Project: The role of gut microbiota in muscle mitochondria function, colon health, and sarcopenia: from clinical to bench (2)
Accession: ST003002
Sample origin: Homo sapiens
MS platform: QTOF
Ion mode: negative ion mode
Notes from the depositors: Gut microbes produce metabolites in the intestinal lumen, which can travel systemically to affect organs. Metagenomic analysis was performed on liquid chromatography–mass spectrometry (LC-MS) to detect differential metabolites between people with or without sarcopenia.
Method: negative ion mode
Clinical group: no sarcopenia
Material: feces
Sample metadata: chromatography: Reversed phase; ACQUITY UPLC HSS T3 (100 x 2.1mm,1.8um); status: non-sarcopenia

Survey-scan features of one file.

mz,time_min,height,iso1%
470.275,5.75,1.6e4,-
815.566,5.75,7.9e3,41
195.811,5.76,8.7e3,-
61.989,5.76,7.1e3,-
445.189,5.76,2.6e3,24
451.128,5.77,5.3e3,19
242.176,5.80,5.0e3,11
227.129,5.81,3.6e4,8
183.139,5.81,7.2e3,9
485.221,5.83,2.2e4,19
360.108,5.85,1.4e4,16
297.113,5.85,6.2e3,18
333.089,5.85,3.9e3,18
407.279,5.87,5.1e3,-
405.264,5.87,2.8e3,26
329.233,5.88,1.4e4,16
392.228,5.88,4.0e3,20
465.212,5.89,7.0e3,23
487.237,5.96,8.0e4,17
451.129,5.97,7.3e4,16
163.076,5.97,3.1e3,12
923.375,5.97,5.8e3,40
514.123,5.97,4.1e3,25
407.138,5.97,3.2e3,24
473.110,5.97,2.4e3,30
413.199,5.98,5.5e3,22
393.194,6.00,2.1e3,23
187.134,6.03,4.8e3,-
229.145,6.06,7.4e4,7
211.133,6.06,2.8e3,-
354.009,6.06,2.0e3,-
371.189,6.11,8.3e3,17
471.242,6.12,1.7e6,25
943.489,6.12,1.5e4,42
965.471,6.12,9.5e3,41
556.218,6.12,5.1e3,-
569.209,6.12,2.8e3,29
493.223,6.17,4.2e3,25
161.036,6.17,1.3e4,7
407.279,6.17,2.7e3,29
371.189,6.22,2.2e3,-
535.146,6.28,3.6e3,28
415.215,6.28,2.8e3,23
893.401,6.30,5.2e4,37
891.387,6.30,2.4e4,41
335.131,6.30,4.2e3,22
179.086,6.30,3.1e3,14
127.007,6.30,2.1e3,-
421.155,6.31,5.9e5,23
843.317,6.31,3.7e5,51
484.150,6.31,1.4e5,18
519.121,6.31,5.8e3,23
521.079,6.31,3.3e3,35
506.131,6.32,2.3e3,24
367.158,6.37,3.4e4,15
195.811,6.37,6.9e3,-
943.488,6.37,5.7e3,41
472.246,6.38,1.8e5,20
965.469,6.38,3.3e3,49
493.223,6.39,3.5e3,26
197.808,6.40,8.2e3,-
160.842,6.40,4.2e3,-
199.805,6.41,3.8e3,-
162.839,6.41,3.6e3,-
375.184,6.41,2.6e3,19
487.236,6.46,6.3e3,24
554.202,6.46,2.4e3,20
369.173,6.52,2.3e3,24
556.217,6.53,2.2e3,30
397.205,6.56,1.2e4,19
433.117,6.58,6.0e3,24
435.135,6.62,4.1e5,22
907.381,6.62,1.6e5,43
871.274,6.62,6.5e4,40
905.366,6.62,5.5e4,42
391.144,6.62,2.7e4,16
157.054,6.62,1.1e4,7
498.129,6.62,7.3e3,25
533.100,6.62,3.8e3,25
535.058,6.63,8.5e3,31
363.138,6.63,3.1e3,21
484.301,6.63,2.0e3,35
457.115,6.64,4.6e3,25
597.971,6.66,2.1e3,27
467.210,6.67,1.3e4,25
497.347,6.68,2.7e3,26
473.302,6.68,2.0e3,-
239.060,6.69,2.8e3,-
223.028,6.69,2.4e3,23
407.279,6.69,2.1e3,28
255.821,6.70,2.0e3,-
201.149,6.71,4.1e3,11
219.845,6.71,2.4e3,-
511.272,6.73,2.3e3,25
399.147,6.75,3.8e3,20
399.220,6.75,2.3e3,20
554.202,6.75,2.1e3,-
469.227,6.77,1.4e6,25
939.458,6.77,1.7e4,43
961.439,6.77,5.2e3,43
487.131,6.78,2.0e4,20
894.368,6.78,8.9e3,45
287.108,6.78,2.1e3,24
491.207,6.79,2.2e3,-
369.173,6.80,6.5e3,24
941.471,6.81,1.0e4,39
963.453,6.83,4.3e3,44
227.129,6.85,3.4e3,11
471.242,6.87,1.5e6,25
943.488,6.88,1.1e4,44
965.469,6.88,4.6e3,44
427.215,6.88,2.9e3,26
879.526,6.89,2.4e3,42
407.279,6.89,2.2e3,24
391.285,6.90,1.1e4,19
435.133,6.90,9.0e3,19
498.128,6.90,3.0e3,28
493.223,6.93,4.7e3,27
937.568,6.96,6.1e3,52
528.316,6.96,2.0e3,31
465.321,6.97,4.0e3,32
556.218,6.98,3.4e3,26
283.061,7.01,2.1e3,20
160.842,7.05,3.6e3,-
199.805,7.05,3.4e3,-
391.285,7.07,4.5e4,17
783.576,7.07,2.7e4,40
451.306,7.07,2.5e4,22
427.261,7.07,2.1e4,17
195.811,7.07,6.3e3,-
197.808,7.09,6.9e3,-
162.839,7.09,3.1e3,-
399.220,7.13,3.7e3,23
591.317,7.16,1.5e4,27
654.312,7.16,7.0e3,35
589.301,7.16,3.5e3,33
627.293,7.16,3.3e3,35
427.215,7.20,3.9e3,28
267.123,7.20,2.3e3,-
471.137,7.22,1.0e5,17
61.989,7.22,7.6e4,-
389.269,7.22,1.7e4,22
568.981,7.22,7.3e3,25
408.141,7.23,1.2e5,16
444.118,7.23,6.8e4,17
271.114,7.23,4.8e4,12
817.288,7.23,6.7e3,47
880.388,7.23,6.3e3,49
522.133,7.23,2.6e3,33
359.189,7.25,1.8e4,15
215.165,7.29,1.1e4,12
219.978,7.30,2.1e3,-
209.949,7.33,2.8e3,-
450.321,7.33,2.2e3,29
217.003,7.35,2.8e3,-
482.286,7.40,8.9e3,26
465.321,7.40,4.9e3,26
501.146,7.41,3.9e3,27
485.115,7.41,3.5e3,26
395.189,7.43,4.4e3,18
391.285,7.45,1.0e5,-
427.261,7.45,3.2e4,18
783.576,7.45,3.2e4,43
454.279,7.45,7.4e3,23
491.209,7.45,2.3e3,37
389.268,7.50,3.4e3,32
451.215,7.51,3.1e3,22
511.272,7.52,3.1e3,33
513.286,7.52,2.2e3,35
391.285,7.54,1.0e5,17
427.262,7.54,5.9e4,17
783.577,7.54,5.5e4,41
491.209,7.54,1.1e4,29
493.222,7.54,5.4e3,21
965.470,7.54,4.8e3,44
454.278,7.54,3.3e3,-
471.243,7.55,6.0e5,24
552.125,7.55,2.6e3,34
943.488,7.57,4.6e3,48
846.491,7.57,2.8e3,42
437.240,7.58,3.4e3,22
311.222,7.61,2.1e3,25
489.193,7.64,2.7e3,31
389.269,7.65,7.9e4,17
779.545,7.65,3.2e4,40
425.246,7.65,5.4e3,24
449.290,7.65,3.7e3,31
551.332,7.66,3.6e3,27
157.123,7.69,3.2e3,-
313.237,7.74,3.8e3,16
217.003,7.74,2.5e3,-
387.253,7.79,1.9e4,18
497.293,7.80,2.2e3,26
311.222,7.81,8.1e3,17
313.238,7.84,3.8e3,19
209.949,7.84,2.6e3,16
389.268,7.87,4.4e3,31
171.139,7.87,2.3e3,-
229.181,7.88,3.6e3,-
256.077,7.90,4.5e3,16
469.120,7.90,3.4e3,26
315.253,7.92,3.0e3,19
453.232,7.94,2.4e5,21
311.222,7.99,5.2e3,17
438.261,7.99,3.7e3,21
243.196,8.02,5.2e3,18
243.899,8.06,2.7e3,-
391.285,8.12,1.2e4,20
451.305,8.12,7.6e3,21
427.261,8.12,4.0e3,24
783.575,8.12,2.2e3,44
467.246,8.14,4.3e3,26
438.262,8.15,1.8e4,15
315.253,8.21,1.2e4,15
456.250,8.23,2.8e4,-
313.237,8.24,2.0e3,-
134.894,8.26,2.1e4,-
136.891,8.26,6.5e3,-
476.265,8.27,2.6e3,31
427.262,8.28,1.2e5,17
491.210,8.28,1.1e5,27
783.578,8.29,5.4e5,53
391.285,8.29,1.8e5,17
454.280,8.29,3.4e4,-
61.989,8.29,1.9e4,-
805.557,8.29,8.3e3,43
847.537,8.30,8.9e3,42
493.212,8.31,5.7e3,-
515.303,8.31,3.6e3,29
781.560,8.33,1.1e4,44
115.921,8.33,3.1e3,-
436.337,8.34,1.4e5,40
489.195,8.34,4.0e3,32
499.332,8.35,5.4e4,37
536.261,8.35,4.0e4,45
873.679,8.35,1.6e4,-
874.683,8.35,1.4e4,37
892.589,8.35,9.9e3,61
425.245,8.35,7.0e3,24
452.264,8.35,4.6e3,23
472.312,8.35,3.3e3,41
389.269,8.36,9.9e3,24
293.211,8.37,3.6e3,19
197.808,8.38,3.9e3,-
195.811,8.38,3.7e3,-
199.804,8.39,2.0e3,-
118.920,8.44,3.1e3,-
449.326,8.48,3.6e3,25
309.206,8.48,2.9e3,16
243.196,8.49,2.2e3,-
515.303,8.50,3.3e3,26
398.217,8.56,5.3e3,21
479.246,8.59,3.1e3,26
415.280,8.61,3.1e3,19
481.261,8.62,6.1e3,29
467.246,8.62,4.0e3,26
497.293,8.63,4.2e3,30
243.899,8.63,2.1e3,-
911.499,8.65,9.4e3,47
455.248,8.66,6.7e5,25
933.480,8.66,5.1e3,41
555.171,8.66,3.8e3,35
537.324,8.66,2.5e3,37
452.277,8.68,5.5e3,20
908.529,8.68,2.7e3,55
540.223,8.72,2.5e3,29
477.228,8.74,3.1e3,-
271.227,8.78,1.6e4,12
295.227,8.89,4.5e4,13
331.204,8.89,4.3e3,15
271.227,8.94,3.6e3,16
271.227,9.04,4.9e3,18
345.243,9.07,1.5e4,20
269.211,9.07,2.8e3,20
293.212,9.09,7.0e4,14
429.296,9.10,4.5e3,22
382.220,9.24,2.7e3,19
297.243,9.25,2.1e5,14
134.895,9.26,9.9e4,-
136.892,9.26,2.6e4,8
333.219,9.26,2.5e4,14
135.895,9.26,7.3e3,-
185.118,9.26,2.8e3,-
132.900,9.26,2.6e3,-
397.168,9.26,9.1e3,24
115.921,9.26,6.4e3,-
161.914,9.26,3.1e3,-
475.215,9.27,2.0e4,28
751.586,9.27,8.3e3,45
328.248,9.29,4.3e3,18
375.290,9.30,1.5e4,22
285.242,9.33,3.9e3,17
295.227,9.54,2.4e4,-
295.227,9.64,5.0e4,13
432.277,9.71,2.7e3,29
532.202,9.72,2.5e3,31
460.266,9.72,2.0e3,25
435.310,9.74,5.7e3,23
413.263,9.74,2.6e3,23
475.215,9.75,1.6e5,28
751.587,9.75,1.4e5,47
375.290,9.75,3.7e4,18
442.189,9.75,6.6e3,29
342.264,9.75,4.5e3,18
405.259,9.75,4.3e3,18
473.220,9.75,4.0e3,20
773.567,9.75,3.8e3,46
216.853,9.75,2.8e3,22
727.548,9.79,2.6e3,40
387.230,9.80,2.4e4,18
411.272,9.80,1.7e4,17
451.178,9.80,5.9e3,24
134.895,9.81,1.5e5,-
136.892,9.81,3.9e4,8
161.914,9.83,3.5e3,-
380.279,9.83,2.3e3,26
335.235,9.84,4.7e4,13
99.926,9.84,2.7e4,9
117.929,9.84,1.1e4,-
114.934,9.84,3.4e3,-
384.236,9.84,2.2e3,21
399.184,9.85,2.6e5,23
299.259,9.85,2.4e5,14
116.929,9.85,1.4e5,-
397.189,9.85,5.6e3,18
621.505,9.85,3.7e3,35
216.853,9.85,2.1e3,24
115.921,9.86,6.3e3,-
552.400,9.86,2.6e3,31
135.895,9.87,9.9e3,-
132.900,9.88,4.6e3,-
358.251,9.93,5.9e3,21
373.274,9.93,4.1e3,25
385.269,9.93,2.5e3,-
61.989,9.94,1.3e4,-
382.295,9.94,3.9e3,22
382.251,9.94,3.4e3,22
409.269,9.94,2.2e3,26
411.273,9.95,3.5e3,21
387.229,9.95,2.0e3,19
213.186,9.99,5.3e3,11
336.253,9.99,2.0e3,25
265.147,10.02,2.7e3,-
297.243,10.09,4.2e4,15
333.219,10.10,3.1e3,23
271.227,10.15,2.1e3,15
251.201,10.20,6.4e3,16
59.015,10.36,2.3e3,-
413.290,10.37,2.0e4,18
116.929,10.39,1.2e5,-
389.246,10.39,1.2e5,15
453.194,10.39,6.1e4,24
117.929,10.39,9.7e3,-
334.251,10.39,4.7e3,18
114.934,10.40,3.5e3,-
61.989,10.42,4.0e3,-
377.142,10.50,6.9e4,23
277.217,10.50,2.9e4,13
99.926,10.50,2.7e4,8
216.853,10.50,3.4e3,19
453.193,10.51,4.7e3,29
134.895,10.53,2.5e5,-
136.892,10.53,6.7e4,-
135.895,10.53,1.6e4,-
132.900,10.54,6.1e3,-
137.892,10.54,4.5e3,-
389.245,10.55,1.2e4,19
413.289,10.56,2.2e3,26
283.263,10.60,2.6e3,20
61.989,10.66,7.3e3,-
360.266,10.66,3.4e3,21
253.217,10.82,2.6e3,18
134.895,10.98,1.3e5,-
115.921,10.98,1.1e4,-
135.895,10.98,8.7e3,-
161.914,10.98,6.9e3,-
455.311,10.98,2.3e3,20
136.891,10.99,3.4e4,8
492.240,11.00,4.3e3,35
99.926,11.01,2.7e4,9
216.853,11.01,8.6e3,21
117.929,11.02,9.6e3,-
479.082,11.02,2.9e3,42
392.316,11.02,2.7e3,26
118.927,11.02,2.3e3,-
429.174,11.03,7.2e3,29
379.158,11.04,3.8e5,26
279.233,11.04,4.8e4,12
329.248,11.04,3.4e4,18
377.163,11.04,9.5e3,15
429.190,11.04,5.7e3,26
555.134,11.04,4.4e3,42
311.168,11.04,3.0e3,23
415.305,11.04,2.7e3,24
1033.988,11.05,4.0e5,-
481.297,11.05,6.3e3,23
635.523,11.05,5.8e3,40
325.183,11.05,2.6e3,19
455.210,11.06,3.6e4,24
341.211,11.07,2.3e3,24
